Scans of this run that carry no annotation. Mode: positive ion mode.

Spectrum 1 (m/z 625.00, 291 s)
[149.0237,775], [207.0655,396], [214.0871,307], [238.2173,479], [247.0583,242], [254.2116,248], [256.2276,911], [265.1070,204], [305.1006,538], [307.1524,230], [365.1939,1000], [366.1977,174], [421.1110,558], [441.2462,712], [442.2501,175], [461.2646,187], [509.2934,990], [510.2968,213], [523.2732,593], [541.2629,227], [562.3940,713], [563.3972,212]

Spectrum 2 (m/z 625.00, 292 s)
[149.0242,406], [207.0657,311], [214.0867,169], [238.2170,411], [254.2121,168], [256.2277,758], [265.1077,149], [305.1005,193], [307.1525,176], [365.1941,791], [366.1980,152], [421.1115,396], [421.2737,131], [441.2466,740], [442.2489,172], [461.2658,149], [509.2935,1000], [510.2975,210], [523.2736,503], [541.2623,230], [562.3936,501], [563.3970,145]

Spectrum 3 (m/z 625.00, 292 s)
[84.9601,97], [91.0553,110], [105.0705,90], [149.0241,269], [207.0659,239], [214.1588,119], [238.2171,228], [256.2278,457], [265.1078,101], [307.1522,165], [365.1939,751], [366.1980,147], [421.1113,268], [441.2468,896], [442.2498,199], [450.2943,135], [461.2645,92], [509.2941,1000], [510.2974,218], [523.2735,374], [541.2619,164], [562.3935,279]

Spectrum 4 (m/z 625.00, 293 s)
[84.9604,94], [91.0547,100], [149.0241,258], [201.0477,100], [207.0659,245], [214.1576,94], [238.2176,113], [256.2275,206], [279.0963,107], [307.1521,168], [365.1939,849], [366.1972,156], [393.1533,103], [421.1112,241], [441.2463,1000], [442.2498,209], [450.2931,201], [509.2939,888], [510.2976,192], [523.2725,316], [541.2620,93], [562.3922,126]

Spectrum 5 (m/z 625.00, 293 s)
[77.0389,110], [91.0545,111], [105.0341,101], [149.0240,310], [201.0480,103], [207.0660,328], [256.2276,113], [265.1081,103], [279.0939,101], [297.2175,104], [307.1521,195], [347.1830,112], [365.1943,1000], [366.1976,187], [393.1534,117], [421.1115,285], [441.2466,969], [442.2507,199], [450.2937,344], [509.2940,856], [510.2968,175], [523.2731,355]

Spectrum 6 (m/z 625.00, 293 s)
[91.0548,119], [105.0343,141], [149.0238,451], [207.0661,518], [233.2017,168], [238.2171,160], [256.2271,161], [297.2184,172], [307.1528,178], [343.1371,230], [365.1941,1000], [366.1974,183], [393.1535,145], [421.1113,398], [441.2463,745], [442.2494,157], [450.2940,521], [451.2975,121], [465.1382,137], [509.2937,662], [510.2969,140], [523.2726,389]

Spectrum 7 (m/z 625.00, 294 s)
[77.0392,166], [105.0343,173], [149.0240,760], [151.1233,226], [207.0661,932], [215.1398,203], [233.2020,350], [238.2175,571], [256.2281,523], [297.2188,343], [307.1533,209], [343.1372,536], [365.1945,904], [421.1113,742], [421.2738,161], [441.2469,607], [450.2948,1000], [451.2976,231], [463.3255,176], [465.1377,197], [509.2938,406], [523.2731,424]

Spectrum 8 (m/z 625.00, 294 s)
[149.0238,586], [151.1232,200], [169.1339,141], [207.0661,765], [215.1396,145], [233.2024,305], [238.2173,816], [256.2276,692], [297.2185,271], [307.1527,146], [311.1838,137], [343.1376,504], [365.1942,409], [384.2049,145], [421.1118,589], [421.2748,208], [441.2466,243], [450.2947,1000], [451.2974,229], [461.2654,193], [463.3265,135], [523.2728,207]

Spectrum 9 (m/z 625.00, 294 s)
[149.0240,464], [151.1228,133], [206.0468,132], [207.0660,581], [229.0483,118], [233.2022,234], [238.2174,1000], [239.2207,156], [256.2278,871], [257.2314,141], [297.2187,164], [311.1845,118], [343.1371,497], [365.1940,216], [384.2047,129], [421.1113,469], [421.2737,272], [439.2843,157], [441.2472,146], [450.2944,758], [451.2976,172], [461.2655,221]

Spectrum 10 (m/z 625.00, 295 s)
[149.0240,367], [151.1230,114], [206.0459,125], [207.0659,453], [229.0484,122], [233.2021,190], [238.2175,1000], [239.2206,167], [256.2278,873], [257.2312,136], [311.1841,95], [343.1373,508], [365.1934,138], [384.2054,142], [421.1113,345], [421.2743,274], [439.2845,160], [441.2478,94], [450.2945,476], [451.2979,110], [461.2654,233], [553.3201,87]

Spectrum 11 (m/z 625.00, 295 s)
[133.0872,117], [149.0235,383], [151.1230,155], [206.0462,129], [207.0656,480], [229.0478,153], [233.2020,264], [238.2171,1000], [239.2201,154], [256.2278,904], [257.2306,138], [343.1370,662], [365.1942,162], [384.2046,221], [421.1109,412], [421.2742,279], [439.2836,159], [450.2939,332], [461.2653,224], [553.3187,118], [568.2755,136], [569.3118,98]

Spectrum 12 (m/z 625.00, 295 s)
[133.0869,173], [149.0238,626], [151.1232,335], [207.0658,700], [229.0483,369], [233.2021,590], [238.2171,1000], [256.2276,922], [269.0927,166], [343.1371,894], [365.1940,266], [384.2047,393], [421.1113,770], [421.2741,288], [422.1149,154], [439.2831,167], [450.2934,281], [461.2655,237], [465.1368,169], [553.3193,228], [568.2755,289], [569.3070,212]

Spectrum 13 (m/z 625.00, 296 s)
[69.0451,195], [133.0879,164], [149.0240,728], [151.1233,478], [207.0659,726], [229.0482,551], [233.2017,775], [238.2175,524], [254.2121,177], [256.2278,510], [269.0938,147], [343.1373,567], [365.1938,319], [384.2041,270], [421.1111,1000], [421.2744,145], [422.1148,201], [465.1375,211], [553.3202,225], [567.2989,240], [568.2780,272], [569.3098,144]

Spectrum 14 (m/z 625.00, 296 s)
[69.0449,143], [149.0238,661], [151.1230,376], [207.0657,626], [229.0480,574], [233.2018,627], [234.2043,103], [238.2167,135], [254.2116,156], [256.2271,175], [265.1087,127], [343.1369,230], [365.1939,229], [367.2078,106], [384.2048,113], [421.1109,1000], [422.1144,174], [441.2464,114], [465.1372,186], [553.3204,194], [567.2990,249], [568.2841,161]

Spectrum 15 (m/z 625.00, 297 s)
[69.0452,107], [149.0237,688], [151.1230,251], [207.0655,634], [214.0873,91], [229.0475,581], [230.0530,92], [233.2013,443], [254.2124,136], [265.1078,118], [307.1511,96], [365.1930,210], [367.2080,89], [384.2747,97], [421.1105,1000], [422.1139,173], [441.2452,133], [465.1372,168], [541.2610,101], [553.3191,221], [567.2990,276], [568.2922,111]

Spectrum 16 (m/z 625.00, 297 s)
[121.0290,88], [149.0237,690], [151.1227,146], [207.0657,611], [214.0871,84], [229.0480,554], [230.0546,97], [233.2016,240], [265.1071,106], [307.1525,91], [329.0671,111], [365.1935,195], [367.2093,91], [384.2740,96], [421.1111,1000], [422.1145,191], [426.2151,86], [441.2453,119], [465.1374,141], [553.3200,274], [567.2991,316], [568.3005,88]

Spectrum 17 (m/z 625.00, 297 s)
[121.0292,82], [149.0237,682], [207.0658,601], [229.0479,509], [230.0552,104], [233.2019,118], [265.1078,110], [301.0724,104], [302.2117,93], [307.1522,83], [311.1834,87], [329.0666,168], [365.1938,193], [367.2085,93], [421.1111,1000], [422.1143,182], [423.3625,93], [441.2459,123], [465.1373,105], [553.3195,238], [567.2991,338], [568.3025,88]

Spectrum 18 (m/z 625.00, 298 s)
[121.0291,85], [149.0238,665], [189.0556,100], [207.0657,579], [229.0482,408], [230.0557,106], [265.1082,120], [269.0453,98], [301.0714,126], [302.2122,159], [305.1006,85], [311.1831,98], [329.0664,220], [365.1938,167], [367.2086,98], [421.1113,1000], [422.1146,182], [423.3624,100], [441.2462,104], [465.1381,94], [553.3203,242], [567.2995,305]

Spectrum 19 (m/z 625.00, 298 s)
[149.0238,673], [189.0556,115], [207.0658,526], [229.0480,372], [230.0559,114], [238.2172,101], [265.1081,122], [269.0460,116], [301.0720,135], [302.2122,198], [305.1002,90], [311.1838,102], [329.0666,261], [365.1931,147], [367.2095,100], [421.1112,1000], [422.1147,185], [423.3623,109], [441.2465,82], [441.3737,83], [553.3199,299], [567.2995,215]

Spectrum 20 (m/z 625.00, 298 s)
[149.0237,645], [189.0558,111], [207.0658,509], [229.0478,378], [230.0556,133], [238.2170,165], [256.2276,99], [265.1077,114], [269.0449,150], [301.0712,180], [302.2120,182], [305.0996,94], [329.0660,324], [365.1935,150], [367.2084,94], [421.1110,1000], [422.1146,185], [423.3623,186], [441.3725,126], [553.3200,441], [554.3232,114], [567.2988,170]

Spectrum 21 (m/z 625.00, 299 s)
[149.0239,637], [207.0659,484], [229.0479,352], [230.0566,167], [238.2174,258], [256.2272,155], [265.1079,125], [269.0457,207], [301.0719,249], [302.2126,121], [314.0435,133], [329.0668,474], [365.1936,199], [421.1114,1000], [422.1148,181], [423.3630,250], [441.3730,163], [513.2321,159], [553.3201,771], [554.3229,184], [567.2990,192], [599.3944,126]

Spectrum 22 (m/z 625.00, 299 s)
[149.0239,550], [207.0660,398], [229.0481,220], [230.0573,181], [238.2173,220], [256.2276,134], [258.0530,127], [265.1079,119], [269.0450,246], [273.0786,132], [301.0714,285], [314.0428,144], [329.0666,547], [365.1942,252], [421.1115,871], [422.1141,149], [423.3629,195], [441.3726,120], [513.2322,302], [553.3204,1000], [554.3235,231], [567.2994,235]

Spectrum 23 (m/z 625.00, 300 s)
[149.0239,563], [207.0658,378], [229.0484,178], [230.0578,212], [238.2173,156], [258.0535,145], [269.0453,316], [273.0781,166], [301.0714,363], [305.1005,134], [314.0428,191], [329.0663,697], [330.0706,126], [365.1941,316], [421.1112,822], [422.1154,155], [423.3627,128], [450.2928,136], [513.2319,481], [553.3201,1000], [554.3230,230], [567.2983,322]

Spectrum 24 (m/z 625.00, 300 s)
[149.0240,639], [207.0658,427], [229.0486,204], [230.0579,303], [254.2123,156], [258.0531,231], [265.1081,163], [269.0456,452], [273.0779,217], [301.0719,522], [314.0433,285], [329.0663,1000], [330.0699,175], [365.1935,413], [367.2078,180], [421.1109,767], [450.2942,308], [513.2315,624], [514.2344,150], [553.3200,886], [554.3239,218], [567.2998,443]

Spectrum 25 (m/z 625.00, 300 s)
[149.0238,582], [207.0658,384], [229.0483,253], [230.0574,299], [258.0530,228], [269.0452,460], [273.0771,212], [286.0480,141], [301.0714,512], [305.1001,122], [314.0426,265], [329.0663,1000], [330.0694,176], [365.1939,399], [367.2083,178], [421.1108,535], [441.2464,144], [450.2938,411], [513.2306,364], [553.3201,583], [554.3218,131], [567.2980,355]

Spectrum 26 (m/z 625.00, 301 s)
[149.0242,630], [207.0660,440], [229.0485,398], [230.0571,308], [258.0532,220], [269.0455,431], [273.0776,211], [286.0491,142], [301.0718,516], [314.0434,255], [329.0664,1000], [330.0696,173], [365.1938,419], [367.2087,193], [406.2177,139], [421.1115,582], [441.2463,166], [450.2945,464], [513.2330,213], [553.3202,609], [554.3242,160], [567.2993,315]

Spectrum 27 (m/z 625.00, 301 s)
[149.0241,946], [207.0658,706], [229.0482,770], [230.0564,344], [258.0526,195], [269.0455,414], [273.0779,196], [301.0722,485], [314.0430,249], [329.0666,920], [330.0705,168], [365.1940,586], [367.2086,279], [406.2168,261], [421.1116,917], [422.1151,170], [441.2465,227], [450.2939,422], [513.2318,182], [553.3204,1000], [554.3230,252], [567.2999,392]

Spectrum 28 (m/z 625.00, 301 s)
[121.0289,177], [149.0239,1000], [204.1754,122], [207.0659,743], [229.0480,802], [230.0549,197], [249.1228,121], [269.0452,177], [301.0715,207], [307.1522,113], [329.0662,397], [365.1940,458], [367.2089,223], [406.2173,280], [421.1111,944], [422.1143,173], [441.2457,164], [450.2943,173], [513.2307,161], [553.3199,912], [554.3229,215], [567.2988,286]

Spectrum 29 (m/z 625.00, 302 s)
[121.0289,200], [133.0874,98], [149.0238,1000], [171.0060,89], [204.1746,89], [207.0660,680], [229.0481,687], [230.0535,111], [249.1239,117], [265.1086,109], [329.0670,130], [365.1937,278], [367.2094,178], [406.2178,259], [406.7196,89], [421.1112,821], [422.1143,146], [441.2465,98], [513.2322,149], [553.3199,628], [554.3234,153], [567.2981,177]

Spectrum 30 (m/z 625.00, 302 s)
[121.0287,222], [133.0876,73], [149.0237,1000], [150.0267,81], [171.0057,83], [204.9814,100], [207.0656,652], [208.0689,76], [229.0478,592], [230.0519,75], [249.1235,92], [265.1078,107], [365.1938,188], [367.2081,139], [406.2170,188], [421.1107,693], [422.1143,126], [513.2310,113], [553.3193,389], [554.3229,93], [563.3776,72], [567.2983,124]

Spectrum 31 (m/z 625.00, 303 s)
[121.0288,240], [149.0237,1000], [150.0268,80], [171.0058,83], [189.0551,59], [204.9812,112], [207.0657,664], [208.0691,77], [229.0479,602], [230.0516,69], [249.1237,64], [265.1076,101], [343.1364,72], [365.1937,137], [367.2085,83], [406.2170,97], [421.1109,647], [422.1142,122], [513.2313,58], [553.3193,199], [563.3779,84], [567.2987,89]

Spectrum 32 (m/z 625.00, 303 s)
[121.0289,235], [149.0237,1000], [150.0272,89], [171.0057,95], [189.0553,48], [204.9815,106], [207.0657,677], [208.0690,80], [229.0476,666], [230.0513,80], [265.1075,96], [302.0907,49], [343.1367,74], [365.1938,107], [367.2088,50], [406.2170,40], [421.1107,688], [422.1145,128], [437.0784,39], [553.3193,81], [563.3782,81], [567.2991,62]

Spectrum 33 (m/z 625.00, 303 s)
[121.0288,238], [149.0236,1000], [149.1472,39], [150.0267,83], [171.0055,105], [189.0549,46], [204.9812,103], [207.0656,691], [208.0687,80], [229.0476,708], [230.0511,82], [265.1075,94], [302.0912,55], [305.1003,40], [343.1368,65], [365.1937,97], [421.1106,733], [422.1140,138], [437.0783,44], [443.1451,39], [479.1525,40], [563.3771,57]

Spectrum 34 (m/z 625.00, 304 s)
[121.0287,235], [149.0236,1000], [149.1472,39], [150.0272,86], [171.0058,99], [189.0551,43], [204.9810,104], [207.0657,696], [208.0690,82], [229.0476,718], [230.0512,84], [265.1075,100], [302.0912,59], [305.1000,38], [343.1370,54], [365.1939,118], [421.1106,712], [422.1139,136], [437.0779,44], [443.1464,41], [479.1535,47], [563.3775,48]

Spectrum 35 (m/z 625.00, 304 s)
[121.0290,236], [149.0237,1000], [150.0272,84], [167.0346,38], [171.0057,98], [189.0552,39], [204.9813,105], [207.0659,695], [208.0692,84], [229.0479,702], [230.0515,85], [265.1073,97], [302.0909,51], [305.0993,45], [307.1521,50], [343.1374,53], [365.1943,163], [421.1111,796], [422.1144,146], [437.0784,44], [479.1531,54], [563.3781,50]

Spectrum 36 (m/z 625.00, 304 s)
[121.0291,209], [149.0239,1000], [150.0273,81], [171.0057,102], [189.0555,42], [204.9813,80], [207.0659,708], [208.0693,84], [229.0480,775], [230.0513,94], [265.1081,89], [305.1000,45], [307.1517,43], [343.1376,46], [365.1938,166], [421.1114,893], [422.1145,168], [437.0782,48], [443.0935,41], [479.1535,46], [563.3773,63], [597.3464,39]

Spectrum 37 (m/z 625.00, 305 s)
[121.0288,142], [149.0238,815], [150.0273,65], [171.0055,102], [204.9816,44], [207.0658,623], [208.0694,74], [229.0478,750], [230.0512,93], [252.0667,49], [265.1077,67], [305.1007,48], [365.1941,118], [381.1192,44], [421.1112,1000], [422.1147,196], [437.0778,47], [443.0936,49], [479.1536,37], [563.3784,87], [597.3456,48], [611.3247,48]

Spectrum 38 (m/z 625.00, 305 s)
[121.0290,100], [149.0237,675], [150.0276,55], [171.0056,93], [207.0658,561], [208.0694,65], [214.1597,48], [229.0477,674], [230.0516,81], [252.0660,65], [265.1073,56], [305.0997,50], [365.1942,66], [381.1195,52], [421.1110,1000], [422.1147,190], [437.0785,46], [443.0934,49], [563.3784,136], [564.3811,39], [597.3459,63], [611.3250,62]

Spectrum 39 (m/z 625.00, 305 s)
[121.0289,87], [149.0238,659], [150.0275,54], [171.0057,91], [199.1362,70], [207.0657,575], [208.0693,65], [214.1595,105], [229.0479,689], [230.0518,77], [252.0662,85], [265.1074,56], [305.1004,48], [381.1194,55], [421.1111,1000], [422.1145,192], [443.0931,46], [479.1540,50], [563.3781,186], [564.3810,58], [597.3459,60], [611.3251,79]

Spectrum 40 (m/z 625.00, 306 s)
[121.0288,103], [149.0238,718], [150.0274,63], [171.0059,114], [199.1364,104], [207.0659,628], [208.0691,71], [214.1598,154], [229.0478,808], [230.0515,95], [252.0665,92], [265.1076,58], [269.0931,46], [354.1897,73], [421.1111,1000], [422.1143,182], [437.0793,45], [479.1539,48], [563.3781,202], [564.3818,62], [597.3464,68], [611.3252,105]

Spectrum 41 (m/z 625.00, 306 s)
[121.0289,144], [149.0240,846], [150.0280,72], [171.0060,144], [199.1365,88], [207.0662,723], [208.0694,83], [214.1602,128], [215.0536,41], [229.0482,1000], [230.0516,115], [252.0667,80], [265.1080,57], [354.1898,98], [421.1118,972], [422.1154,188], [437.0797,51], [443.0936,47], [563.3790,154], [564.3818,43], [597.3466,96], [611.3265,91]

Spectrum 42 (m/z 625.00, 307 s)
[121.0290,169], [149.0238,908], [150.0275,74], [171.0061,146], [199.1366,50], [204.9815,66], [207.0660,729], [208.0694,86], [214.1595,71], [229.0478,1000], [230.0513,121], [252.0664,65], [265.1083,67], [323.1474,41], [354.1896,104], [421.1115,845], [422.1149,162], [437.0791,50], [443.0934,46], [563.3789,134], [597.3474,159], [611.3254,68]

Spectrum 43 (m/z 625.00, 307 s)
[121.0287,203], [149.0238,1000], [150.0273,84], [167.0343,47], [171.0056,129], [204.9812,97], [207.0658,733], [208.0691,86], [229.0478,980], [230.0513,117], [252.0667,63], [265.1078,89], [354.1898,126], [361.0240,43], [421.1113,814], [422.1148,157], [437.0781,49], [563.3784,172], [564.3813,50], [597.3461,267], [598.3498,71], [611.3254,62]

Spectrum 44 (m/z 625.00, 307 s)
[121.0289,232], [149.0238,1000], [150.0272,83], [167.0344,58], [171.0058,113], [204.9814,115], [207.0658,661], [208.0690,79], [229.0480,777], [230.0511,93], [252.0663,53], [265.1079,108], [305.0995,42], [354.1895,136], [421.1111,697], [422.1147,135], [479.1540,51], [563.3791,199], [564.3820,55], [597.3466,348], [598.3510,97], [611.3258,62]

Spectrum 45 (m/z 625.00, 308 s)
[121.0288,238], [149.0238,1000], [150.0274,85], [167.0343,65], [171.0057,94], [204.9812,123], [207.0658,623], [208.0692,75], [229.0478,694], [230.0511,80], [265.1077,113], [305.1006,55], [354.1894,135], [421.1111,587], [422.1145,109], [443.1461,55], [479.1534,65], [563.3790,181], [564.3821,54], [597.3464,308], [598.3503,82], [611.3256,59]

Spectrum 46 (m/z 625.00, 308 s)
[121.0290,246], [149.0238,1000], [150.0271,83], [167.0344,66], [171.0056,89], [204.9814,129], [207.0661,601], [208.0692,70], [229.0479,638], [230.0513,73], [265.1080,117], [305.1010,56], [354.1900,151], [421.1116,544], [422.1144,101], [441.2466,51], [443.1472,59], [479.1537,87], [563.3784,179], [597.3470,214], [598.3508,61], [611.3258,61]

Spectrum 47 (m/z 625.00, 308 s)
[121.0289,248], [149.0240,1000], [150.0273,79], [167.0347,73], [171.0059,73], [204.9816,136], [207.0660,575], [208.0689,64], [229.0480,528], [230.0512,65], [265.1080,127], [305.1001,79], [354.1895,181], [421.1113,558], [422.1145,101], [428.2310,89], [441.2464,107], [450.2946,84], [479.1533,128], [563.3791,184], [597.3470,157], [611.3264,68]

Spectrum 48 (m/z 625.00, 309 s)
[121.0290,238], [149.0238,1000], [150.0277,79], [167.0343,63], [195.0929,54], [204.9811,136], [207.0658,522], [208.0694,61], [229.0480,392], [265.1081,136], [305.1007,98], [354.1891,215], [365.1947,57], [421.1109,642], [422.1147,118], [428.2313,121], [441.2464,219], [450.2942,149], [479.1530,189], [563.3785,178], [597.3463,150], [611.3254,75]

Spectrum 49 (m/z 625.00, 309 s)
[121.0288,237], [149.0238,1000], [150.0273,73], [195.0931,89], [204.9813,123], [207.0659,486], [229.0489,277], [265.1080,171], [305.1003,141], [354.1891,274], [363.0677,66], [365.1944,101], [421.1111,781], [422.1144,143], [428.2310,151], [441.2466,478], [442.2502,102], [450.2945,244], [479.1531,301], [563.3782,219], [597.3474,275], [611.3247,98]

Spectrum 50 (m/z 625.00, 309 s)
[121.0289,224], [149.0239,1000], [195.0926,110], [207.0659,507], [229.0492,196], [265.1079,237], [305.1003,186], [311.1840,99], [354.1893,355], [365.1944,177], [421.1107,854], [422.1146,152], [428.2309,130], [441.2462,926], [442.2505,195], [450.2941,293], [479.1527,530], [480.1559,107], [563.3784,307], [597.3466,532], [598.3500,143], [611.3254,155]

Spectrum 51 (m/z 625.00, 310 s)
[121.0286,190], [149.0241,864], [151.0397,106], [207.0661,432], [229.0495,122], [265.1079,262], [305.1002,223], [354.1893,342], [365.1935,207], [393.1538,91], [421.1113,595], [422.1152,105], [441.2469,1000], [442.2495,208], [450.2943,179], [479.1540,755], [480.1573,148], [563.3790,310], [589.3129,94], [597.3469,834], [598.3507,226], [611.3260,195]

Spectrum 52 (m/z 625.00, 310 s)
[121.0291,194], [149.0238,771], [151.0397,103], [185.1213,152], [207.0661,374], [214.1595,151], [226.1596,121], [265.1079,313], [305.1009,259], [354.1898,252], [365.1943,170], [393.1538,96], [421.1109,356], [441.2466,615], [442.2508,129], [463.3265,93], [479.1534,819], [480.1577,180], [563.3787,199], [597.3466,1000], [598.3504,259], [611.3255,209]

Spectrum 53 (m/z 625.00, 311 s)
[121.0286,216], [149.0238,836], [151.0397,111], [185.1208,227], [204.9813,126], [207.0658,427], [214.1597,252], [226.1598,138], [265.1079,380], [305.1007,305], [354.1890,239], [365.1940,124], [383.1646,118], [393.1537,109], [421.1111,303], [441.2464,391], [463.3257,125], [479.1533,963], [480.1567,197], [597.3463,1000], [598.3498,261], [611.3255,229]

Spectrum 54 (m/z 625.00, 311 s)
[121.0288,250], [149.0239,939], [151.0396,109], [185.1208,245], [204.9817,172], [207.0658,486], [214.1598,280], [226.1593,135], [265.1078,467], [305.1007,375], [331.0834,136], [354.1895,287], [383.1640,142], [393.1543,133], [421.1111,357], [441.2461,230], [463.3265,152], [479.1533,1000], [480.1574,208], [597.3464,709], [598.3497,186], [611.3256,241]

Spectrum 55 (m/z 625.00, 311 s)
[121.0287,244], [149.0237,1000], [151.0394,112], [185.1203,162], [204.9811,205], [207.0660,547], [214.1593,187], [226.1595,131], [265.1076,531], [296.1479,120], [305.1001,397], [331.0829,176], [354.1892,326], [383.1631,119], [393.1529,125], [421.1108,426], [441.2455,177], [463.3264,113], [479.1532,950], [480.1569,203], [597.3456,355], [611.3259,197]

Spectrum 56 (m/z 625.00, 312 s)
[121.0289,243], [149.0238,1000], [151.0391,107], [167.0347,125], [185.1202,94], [204.9814,211], [207.0659,601], [214.0865,93], [214.1591,97], [226.1598,157], [265.1078,612], [296.1477,110], [305.1005,396], [331.0824,227], [354.1894,338], [393.1530,111], [421.1110,490], [441.2461,146], [479.1530,829], [480.1569,169], [597.3458,133], [611.3252,139]

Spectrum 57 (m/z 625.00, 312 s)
[121.0289,222], [149.0239,1000], [151.0396,94], [167.0350,118], [189.0557,112], [204.9816,197], [207.0659,639], [226.1600,178], [265.1082,653], [278.1381,92], [285.0786,94], [296.1486,105], [305.1006,378], [331.0827,288], [353.0647,106], [354.1897,304], [393.1537,112], [421.1114,550], [422.1154,100], [441.2460,116], [479.1536,803], [480.1569,163]

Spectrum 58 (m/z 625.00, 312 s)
[114.0923,112], [121.0287,221], [149.0240,1000], [151.0396,104], [167.0343,116], [189.0551,108], [204.9813,203], [207.0662,685], [226.1596,186], [265.1081,685], [278.1375,109], [305.1008,379], [331.0829,296], [353.0645,108], [354.1896,224], [393.1543,147], [421.1114,546], [422.1162,103], [441.2466,123], [479.1536,802], [480.1566,150], [563.3792,159]

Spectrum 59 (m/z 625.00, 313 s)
[114.0917,122], [121.0289,231], [149.0239,1000], [204.9815,213], [207.0659,635], [226.1593,170], [265.1080,607], [278.1369,133], [292.2279,128], [305.1001,427], [310.2383,120], [331.0820,202], [343.1377,111], [344.1835,178], [354.1898,137], [393.1521,135], [404.2049,271], [421.1113,432], [441.2457,108], [479.1531,806], [480.1574,172], [563.3781,242]

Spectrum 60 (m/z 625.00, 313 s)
[114.0922,93], [121.0288,164], [149.0237,670], [204.9812,151], [207.0658,402], [226.1593,120], [265.1077,371], [278.1375,112], [292.2285,221], [305.1004,273], [310.2383,196], [331.2093,107], [343.1375,95], [344.1839,593], [345.1866,140], [393.1532,103], [404.2048,1000], [405.2075,231], [421.1107,209], [479.1524,574], [480.1572,121], [563.3777,194]

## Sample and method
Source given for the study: cover crops
Setting: hydroponic
Material: root exudate
Method: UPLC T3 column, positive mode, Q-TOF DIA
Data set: CoverCrop RootExudates LCMS/MS DIA
Tags: cover crops, root exudates
